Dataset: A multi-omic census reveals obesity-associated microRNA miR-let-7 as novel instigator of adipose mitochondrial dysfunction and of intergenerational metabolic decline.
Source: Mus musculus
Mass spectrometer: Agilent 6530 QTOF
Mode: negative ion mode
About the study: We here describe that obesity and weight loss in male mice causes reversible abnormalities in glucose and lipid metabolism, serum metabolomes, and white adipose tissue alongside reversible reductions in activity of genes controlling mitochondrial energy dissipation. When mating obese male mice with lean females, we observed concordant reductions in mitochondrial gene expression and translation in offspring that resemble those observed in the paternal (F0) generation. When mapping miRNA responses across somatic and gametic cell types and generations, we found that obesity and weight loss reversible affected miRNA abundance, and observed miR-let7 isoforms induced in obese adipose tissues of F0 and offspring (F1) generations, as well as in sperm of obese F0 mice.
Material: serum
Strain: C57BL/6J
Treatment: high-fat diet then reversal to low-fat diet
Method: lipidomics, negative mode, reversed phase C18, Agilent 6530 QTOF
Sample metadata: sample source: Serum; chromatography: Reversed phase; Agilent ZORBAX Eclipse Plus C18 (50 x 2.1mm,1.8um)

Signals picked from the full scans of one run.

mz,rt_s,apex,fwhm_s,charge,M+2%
224.031,6,1.6e3,5,-,-
221.017,8,1.4e3,3,-,-
219.010,9,1.9e3,6,-,-
423.147,10,1.4e3,8,-,-
441.005,11,1.1e3,8,-,-
217.126,11,2.1e3,6,-,-
283.036,11,1.2e3,8,-,-
377.094,11,1.1e3,6,-,-
291.009,13,2.0e3,6,-,-
209.006,13,1.3e3,9,-,-
202.034,13,1.1e3,9,-,-
155.004,13,1.8e3,4,-,-
482.151,14,1.4e3,4,-,-
203.031,14,1.1e3,8,-,-
276.997,15,2.2e3,3,-,-
101.006,15,2.1e3,13,-,-
218.934,15,1.6e3,3,-,-
158.941,15,1.3e3,8,-,-
221.014,15,1.4e3,2,-,-
218.936,15,1.4e3,8,-,-
121.034,16,1.3e3,6,-,-
928.833,18,2.2e3,29,-,-
1036.361,21,1.1e3,4,-,-
958.970,24,2.7e3,28,-,-
1040.040,45,1.3e3,5,1,-
197.966,45,3.0e3,6,-,-
627.018,45,1.8e3,6,-,-
421.159,46,3.2e3,7,-,-
134.868,46,1.8e3,5,-,-
341.114,46,1.7e3,2,-,-
400.149,46,1.7e3,2,-,-
292.030,46,1.5e3,3,-,-
397.230,46,1.4e3,5,-,-
456.999,46,1.4e3,6,-,-
219.009,46,1.4e3,6,-,-
539.001,46,1.3e3,6,-,-
621.004,46,1.1e3,5,-,-
224.028,46,2.0e3,2,-,-
197.053,46,2.0e3,5,-,-
453.286,46,1.8e3,4,-,-
234.980,46,1.6e3,6,-,-
939.586,46,1.5e3,3,1,-
507.272,46,1.1e3,4,-,-
675.432,47,3.2e3,2,-,-
871.518,47,2.7e3,3,1,49
169.125,47,2.5e3,4,-,-
374.996,47,2.3e3,19,-,-
121.034,47,2.1e3,4,-,-
132.870,47,1.7e3,5,-,-
447.235,47,1.6e3,4,-,-
423.152,47,1.3e3,5,-,-
620.303,47,2.0e3,4,-,-
283.265,47,1.8e3,6,-,-
209.007,47,1.4e3,6,-,-
698.319,47,1.3e3,4,-,-
499.174,48,3.3e3,6,1,-
269.218,48,2.3e3,4,-,-
293.052,48,2.9e3,5,-,-
295.229,48,2.9e3,6,-,-
155.003,48,1.8e3,4,-,-
777.463,48,1.4e3,3,-,-
181.009,48,1.2e3,4,-,-
203.032,48,1.1e3,5,-,-
171.097,48,1.1e3,3,-,-
543.355,49,2.9e3,5,1,-
218.936,49,2.4e3,5,-,-
389.292,49,2.0e3,10,-,-
400.154,49,1.7e3,3,-,-
283.041,49,1.5e3,3,-,-
686.320,49,1.4e3,4,-,-
326.177,49,1.3e3,2,-,-
269.092,49,2.8e3,6,-,-
305.218,49,1.9e3,6,-,-
786.466,49,1.5e3,4,-,-
499.330,49,1.5e3,4,-,-
227.204,49,1.4e3,6,-,-
335.218,49,1.4e3,5,-,-
421.239,49,1.4e3,3,-,-
608.320,49,1.3e3,3,-,-
415.309,49,1.3e3,5,-,-
405.196,49,1.2e3,3,-,-
183.143,49,1.1e3,2,-,-
377.155,50,1.7e3,3,-,-
151.004,50,1.6e3,3,-,-
621.312,50,1.5e3,4,-,-
962.024,50,3.4e3,5,-,-
221.024,51,1.7e3,3,-,-
698.412,51,1.6e3,10,-,-
1162.184,51,3.4e3,3,-,-
689.415,51,1.7e3,6,-,-
963.004,52,3.4e3,4,-,-
1214.181,52,1.5e3,6,-,-
1051.947,52,2.5e3,5,-,-
1186.146,52,2.4e3,5,-,-
337.211,52,2.1e3,5,-,-
1198.185,52,1.6e3,6,-,-
375.180,52,1.5e3,2,-,-
1212.194,52,1.2e3,4,-,-
989.672,53,3.4e3,4,-,-
988.936,53,2.0e3,4,-,-
